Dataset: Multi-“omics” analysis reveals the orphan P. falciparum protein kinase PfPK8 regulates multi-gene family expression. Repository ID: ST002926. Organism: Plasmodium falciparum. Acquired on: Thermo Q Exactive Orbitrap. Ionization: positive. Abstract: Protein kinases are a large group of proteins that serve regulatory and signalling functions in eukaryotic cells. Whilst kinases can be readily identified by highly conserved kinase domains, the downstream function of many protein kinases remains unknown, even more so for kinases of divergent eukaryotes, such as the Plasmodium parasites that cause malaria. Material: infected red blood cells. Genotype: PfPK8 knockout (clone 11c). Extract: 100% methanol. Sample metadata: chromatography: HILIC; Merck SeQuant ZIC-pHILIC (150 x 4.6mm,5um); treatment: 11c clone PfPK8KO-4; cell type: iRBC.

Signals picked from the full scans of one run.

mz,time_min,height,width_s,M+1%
573.486,3.63,1.6e6,15,50
792.574,3.64,3.1e7,14,47
766.558,3.64,3.0e7,15,43
790.558,3.64,2.8e7,15,45
788.543,3.64,1.9e7,16,48
764.543,3.64,1.7e7,13,42
814.558,3.64,8.4e6,15,45
816.573,3.64,4.3e6,14,42
601.517,3.64,4.3e6,15,46
749.532,3.64,3.9e6,15,50
575.502,3.64,3.8e6,17,42
775.547,3.64,3.4e6,13,-
840.574,3.64,2.8e6,15,49
776.547,3.64,2.7e6,16,49
778.560,3.64,2.7e6,15,41
599.502,3.64,2.6e6,15,39
773.531,3.64,2.2e6,14,-
780.574,3.64,2.0e6,17,-
738.527,3.64,2.0e6,13,46
747.516,3.64,1.8e6,12,52
85.173,3.64,1.7e6,15,-
88.064,3.64,1.7e6,14,-
842.589,3.64,1.6e6,17,56
87.840,3.64,1.5e6,15,-
771.516,3.64,1.5e6,15,49
577.517,3.66,9.4e6,18,41
603.532,3.66,7.3e6,18,-
762.528,3.70,8.6e6,16,49
784.512,3.70,1.8e6,16,-
752.543,3.70,1.5e6,15,-
812.543,3.72,8.4e6,16,51
786.527,3.72,7.9e6,16,52
604.536,3.72,3.3e6,18,-
810.527,3.72,3.3e6,15,43
836.542,3.72,3.0e6,16,62
838.557,3.72,2.8e6,18,48
774.533,3.72,1.4e6,16,-
760.513,3.75,1.4e6,14,47
605.547,3.76,3.5e6,22,37
1030.803,3.76,1.7e6,14,56
834.220,3.78,1.0e7,15,77
689.180,3.78,4.0e6,14,-
700.239,3.78,2.4e6,13,-
774.257,3.78,2.0e6,13,70
686.181,3.80,1.8e7,14,-
760.201,3.80,1.4e7,14,76
908.240,3.80,7.2e6,17,86
911.238,3.80,3.2e6,18,-
880.590,3.80,2.4e6,14,-
701.239,3.80,2.1e6,10,-
985.257,3.80,2.0e6,14,-
878.574,3.80,1.5e6,16,-
702.230,3.81,1.8e6,13,-
584.524,3.83,2.6e6,13,39
838.216,3.83,1.8e6,13,44
854.575,3.83,1.6e6,15,-
882.605,3.84,3.1e6,19,46
626.218,3.84,2.9e6,13,61
586.540,3.84,1.8e6,12,-
690.179,3.84,1.8e6,15,44
684.556,3.84,1.5e6,12,42
598.540,3.84,1.5e6,14,-
638.571,3.86,2.7e7,12,40
612.556,3.86,2.3e7,13,41
636.555,3.86,2.1e7,12,43
612.162,3.86,2.1e7,14,58
634.540,3.86,1.5e7,12,44
640.586,3.86,1.2e7,13,38
687.182,3.86,1.2e7,14,-
610.540,3.86,1.2e7,13,41
610.184,3.86,1.0e7,14,60
688.180,3.86,9.4e6,15,-
660.555,3.86,7.9e6,12,49
684.202,3.86,6.7e6,14,65
608.524,3.86,5.6e6,11,36
910.238,3.86,5.3e6,14,-
982.262,3.86,4.9e6,18,83
662.570,3.86,4.9e6,12,39
632.524,3.86,4.6e6,13,46
658.540,3.86,3.7e6,13,42
339.288,3.86,2.9e6,12,29
686.571,3.86,2.8e6,12,56
626.571,3.86,2.5e6,12,41
688.585,3.86,2.3e6,9,49
624.556,3.86,2.0e6,10,34
698.498,3.86,1.8e6,11,-
912.236,3.86,1.7e6,13,44
670.467,3.86,1.5e6,14,46
355.069,3.86,1.5e6,18,-
1059.277,3.86,1.3e6,20,72
536.165,3.87,1.7e7,13,47
538.144,3.87,1.0e7,13,50
758.221,3.87,3.9e6,15,78
906.258,3.87,2.5e6,18,75
1130.302,3.87,2.0e6,13,102
1056.284,3.89,3.1e6,23,97
552.196,3.89,3.0e6,15,54
833.241,3.89,2.4e6,12,-
429.089,3.89,1.5e6,10,-
616.160,3.89,1.4e6,13,-
832.239,3.90,2.5e6,15,-
981.278,3.90,1.9e6,19,-
478.178,3.90,1.9e6,12,-
1054.295,3.90,1.8e6,16,-
521.117,3.90,1.6e6,13,-
1058.278,3.95,2.3e6,20,-
738.506,3.95,1.8e6,18,63
447.098,3.95,1.5e6,15,-
784.584,3.97,4.6e7,33,-
782.569,3.97,3.4e7,22,49
808.584,3.97,2.4e7,20,54
780.553,3.97,1.3e7,22,-
806.568,3.97,8.5e6,18,52
836.615,3.97,6.2e6,26,47
834.599,3.97,5.2e6,21,65
464.126,3.97,3.9e6,15,48
740.520,3.97,3.7e6,25,49
87.400,3.97,3.6e6,11,-
87.623,3.97,3.6e6,12,-
796.584,3.97,2.0e6,21,45
980.277,3.97,1.9e6,23,-
371.101,3.97,1.9e6,18,34
832.584,3.97,1.9e6,17,66
1055.297,3.97,1.5e6,19,-
89.842,3.97,1.4e6,11,-
700.234,3.97,1.4e6,6,-
810.598,3.98,1.4e7,29,46
771.572,3.98,2.2e6,20,-
87.511,3.98,1.8e6,11,-
769.555,3.98,1.7e6,29,-
795.574,3.98,1.6e6,10,-
767.543,3.98,1.6e6,13,-
754.536,4.01,3.0e6,23,-
785.587,4.04,2.1e7,33,-
781.556,4.04,6.2e6,22,-
714.506,4.04,4.2e6,30,-
87.176,4.04,2.7e6,23,-
86.952,4.04,2.1e6,11,-
297.082,4.04,1.7e6,15,-
758.569,4.06,8.7e7,30,49
786.600,4.06,6.5e7,110,48
772.584,4.06,7.5e6,45,-
716.520,4.06,4.6e6,52,45
729.525,4.06,1.9e6,18,-
690.506,4.06,1.8e6,8,-
755.541,4.06,1.4e6,12,-
718.537,4.07,1.1e7,184,49
812.613,4.07,4.6e6,46,46
318.227,4.07,1.4e6,5,-
760.584,4.09,2.6e8,119,45
732.553,4.09,4.6e7,33,45
756.553,4.09,3.4e7,25,45
746.568,4.09,2.7e7,102,43
774.600,4.09,2.0e7,121,-
744.550,4.09,9.7e6,34,43
730.535,4.09,9.1e6,23,49
770.566,4.09,4.1e6,25,-
715.508,4.09,2.0e6,31,-
742.535,4.10,6.0e6,41,48
704.522,4.10,4.1e6,28,52
749.586,4.10,2.4e6,142,-
707.541,4.12,4.0e6,36,-
86.952,4.15,1.4e6,7,-
706.537,4.17,9.6e6,29,-
87.624,4.17,4.7e6,18,-
87.400,4.17,3.7e6,14,-
87.735,4.17,2.1e6,24,-
87.511,4.17,2.1e6,15,-
190.144,4.17,1.6e6,114,-
735.572,4.18,1.8e7,119,-
728.520,4.18,3.3e6,23,-
764.603,4.18,2.4e6,128,-
223.063,4.20,3.7e6,22,-
760.731,4.20,3.5e6,17,48
416.215,4.21,1.6e6,22,-
788.615,4.23,7.6e7,148,46
734.569,4.23,4.8e7,104,-
762.594,4.23,4.0e7,128,29
432.238,4.23,1.2e7,47,28
775.604,4.23,9.2e6,122,-
748.582,4.23,8.2e6,121,-
720.552,4.23,6.9e6,77,44
736.576,4.23,5.7e6,85,20
773.587,4.23,3.5e6,41,-
658.415,4.23,2.6e6,5,-
614.391,4.26,1.7e6,8,-
620.394,4.27,1.4e6,22,-
415.211,4.29,5.4e6,53,-
663.219,4.29,2.2e6,5,-
612.389,4.29,1.5e6,5,-
669.798,4.29,1.5e6,7,-
680.929,4.29,1.4e6,9,-
617.057,4.29,1.4e6,3,-
645.207,4.30,3.0e6,26,-
676.029,4.30,2.7e6,10,-
695.550,4.30,2.2e6,5,-
641.739,4.30,1.9e6,4,-
760.397,4.30,1.6e6,23,-
626.951,4.30,1.6e6,4,-
666.309,4.30,1.4e6,20,-
